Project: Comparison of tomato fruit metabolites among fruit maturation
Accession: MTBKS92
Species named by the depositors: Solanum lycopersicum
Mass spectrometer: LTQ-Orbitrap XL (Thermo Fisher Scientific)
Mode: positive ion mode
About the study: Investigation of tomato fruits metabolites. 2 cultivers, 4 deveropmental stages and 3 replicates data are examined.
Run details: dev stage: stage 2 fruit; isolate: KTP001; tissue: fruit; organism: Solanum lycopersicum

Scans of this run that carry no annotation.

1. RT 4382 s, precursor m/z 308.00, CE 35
mz,intensity
201.93,14
208.02,4
243.94,55
245.05,6
265.83,39
279.85,96
290.13,6
307.85,100

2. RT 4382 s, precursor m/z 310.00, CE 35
mz,intensity
201.94,7
203.85,12
243.94,19
245.95,38
246.99,6
267.85,45
281.92,100
291.97,5
309.89,99

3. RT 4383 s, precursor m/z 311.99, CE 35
mz,intensity
113.97,4
203.90,9
205.89,6
246.00,34
248.07,17
269.79,38
283.90,100
294.07,14
295.09,6
311.88,72

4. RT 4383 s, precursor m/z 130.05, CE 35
mz,intensity
83.78,27
109.82,4
111.98,2
121.39,3
129.85,100

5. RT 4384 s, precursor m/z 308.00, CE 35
mz,intensity
201.91,12
208.04,5
243.96,56
244.97,7
265.87,46
279.93,96
290.06,7
307.93,100

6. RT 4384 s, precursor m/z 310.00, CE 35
mz,intensity
201.87,5
203.78,10
243.96,16
245.89,40
247.02,5
267.81,44
281.89,100
309.89,97

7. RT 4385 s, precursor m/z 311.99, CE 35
mz,intensity
113.88,4
203.87,9
205.83,9
245.93,40
247.05,6
248.01,21
251.97,5
269.84,45
283.92,97
293.95,12
295.00,6
311.92,100

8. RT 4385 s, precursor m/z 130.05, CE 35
mz,intensity
83.80,27
109.78,3
111.98,1
121.34,3
129.82,100

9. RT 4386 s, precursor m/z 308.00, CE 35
mz,intensity
201.88,16
207.97,4
208.95,5
243.92,54
245.05,6
265.96,41
279.93,89
290.06,6
307.93,100

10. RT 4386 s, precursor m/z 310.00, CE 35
mz,intensity
201.88,5
203.84,10
243.99,17
245.97,36
267.82,37
281.87,100
292.23,6
309.89,96

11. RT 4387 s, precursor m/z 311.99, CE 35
mz,intensity
203.92,9
206.00,4
211.01,4
245.94,34
248.02,20
269.88,40
283.91,93
294.15,16
295.14,5
311.94,100

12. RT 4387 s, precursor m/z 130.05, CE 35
mz,intensity
83.77,27
109.77,4
111.89,1
121.39,3
129.80,100

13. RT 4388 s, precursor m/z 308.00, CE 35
mz,intensity
201.90,15
207.96,5
208.93,4
243.92,56
244.90,8
265.91,50
279.87,92
280.83,4
290.07,7
308.00,100

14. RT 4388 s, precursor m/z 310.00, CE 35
mz,intensity
203.85,11
243.97,16
245.94,34
267.93,43
281.90,94
292.02,5
309.93,100

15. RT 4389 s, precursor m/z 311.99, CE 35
mz,intensity
203.91,7
205.99,4
245.96,28
247.30,9
247.99,13
269.92,32
283.92,100
294.05,17
294.93,5
311.87,93

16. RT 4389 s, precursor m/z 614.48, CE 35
mz,intensity
415.06,100
449.06,9
597.18,22

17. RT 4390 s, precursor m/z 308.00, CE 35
mz,intensity
201.95,17
208.03,5
209.05,4
243.96,54
244.97,9
265.83,47
279.91,100
290.03,9
307.89,96

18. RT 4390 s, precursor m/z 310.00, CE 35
mz,intensity
201.97,7
203.85,10
243.89,18
245.97,36
246.98,5
267.85,39
281.91,100
292.11,5
309.92,95

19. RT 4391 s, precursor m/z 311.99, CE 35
mz,intensity
113.82,5
203.92,10
205.89,5
245.98,41
247.90,19
269.76,39
283.90,100
294.06,14
311.89,83

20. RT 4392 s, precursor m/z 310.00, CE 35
mz,intensity
201.87,4
203.86,8
207.99,4
243.96,20
245.98,31
247.06,5
267.90,41
281.90,95
292.00,4
309.89,100

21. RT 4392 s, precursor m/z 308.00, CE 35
mz,intensity
201.82,16
207.92,6
208.97,5
243.90,52
245.08,9
265.83,38
279.89,100
290.08,6
307.95,98

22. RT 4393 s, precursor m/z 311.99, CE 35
mz,intensity
203.85,8
209.95,5
245.93,40
246.97,8
248.06,23
269.82,46
283.87,96
293.97,21
311.95,100

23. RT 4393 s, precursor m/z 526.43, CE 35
mz,intensity
327.09,100
508.41,5
509.12,51

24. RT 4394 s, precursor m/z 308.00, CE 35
mz,intensity
202.02,13
208.07,4
243.93,51
245.01,7
265.88,41
279.87,98
290.14,5
307.94,100

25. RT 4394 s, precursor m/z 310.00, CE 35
mz,intensity
201.88,5
203.87,8
243.94,18
245.14,4
245.96,37
246.96,5
267.86,42
281.91,100
291.98,4
309.85,99

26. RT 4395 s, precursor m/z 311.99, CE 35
mz,intensity
203.91,9
245.99,34
247.27,4
247.96,19
269.80,49
276.05,4
283.87,100
294.04,14
311.92,94

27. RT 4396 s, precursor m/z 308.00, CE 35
mz,intensity
201.91,18
208.92,5
243.98,52
245.05,8
265.84,40
279.90,94
290.13,5
307.88,100

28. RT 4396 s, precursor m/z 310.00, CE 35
mz,intensity
201.88,5
203.87,10
243.92,17
245.95,37
246.91,4
267.83,41
281.93,100
309.87,97

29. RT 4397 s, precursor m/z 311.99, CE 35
mz,intensity
113.76,7
203.98,13
245.91,40
247.06,9
248.00,17
267.16,4
269.86,50
283.37,6
283.98,100
294.05,15
295.02,4
311.95,97

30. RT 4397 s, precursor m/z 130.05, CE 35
mz,intensity
83.76,28
109.81,3
112.01,2
121.43,4
129.83,100

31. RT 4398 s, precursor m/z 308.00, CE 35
mz,intensity
174.94,4
201.87,16
208.99,5
243.98,55
245.00,8
265.92,37
279.94,89
290.13,7
307.89,100

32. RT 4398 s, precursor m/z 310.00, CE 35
mz,intensity
201.85,5
203.80,11
243.94,17
245.85,40
247.13,5
267.83,50
281.89,100
309.93,98

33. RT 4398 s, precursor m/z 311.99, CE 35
mz,intensity
114.04,5
203.87,9
205.83,5
245.85,33
247.06,5
247.96,17
269.85,35
283.98,99
293.97,13
295.10,5
312.01,100

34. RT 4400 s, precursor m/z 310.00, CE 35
mz,intensity
203.85,11
243.90,21
245.15,4
246.01,33
246.81,4
267.92,39
281.89,90
292.13,4
309.95,100

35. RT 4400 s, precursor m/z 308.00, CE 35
mz,intensity
201.83,17
207.88,5
243.91,56
245.07,8
265.95,44
279.92,98
290.17,6
307.94,100

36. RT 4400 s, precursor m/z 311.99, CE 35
mz,intensity
176.95,4
203.80,10
245.95,31
246.94,4
248.02,21
267.06,5
269.83,41
283.99,100
294.06,17
295.08,5
311.98,95

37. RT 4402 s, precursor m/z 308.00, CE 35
mz,intensity
201.88,17
207.89,4
209.09,4
243.95,54
245.00,9
265.84,44
279.90,100
290.12,7
307.91,96

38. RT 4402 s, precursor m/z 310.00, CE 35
mz,intensity
201.90,5
203.90,8
244.02,23
245.16,4
245.96,31
246.92,5
267.89,46
281.88,100
291.92,5
309.92,96

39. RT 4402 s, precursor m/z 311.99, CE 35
mz,intensity
203.82,10
209.70,6
210.98,4
245.93,29
247.10,4
247.94,16
269.83,31
283.83,83
294.03,13
294.98,3
311.99,100

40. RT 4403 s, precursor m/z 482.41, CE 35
mz,intensity
283.02,76
464.95,100
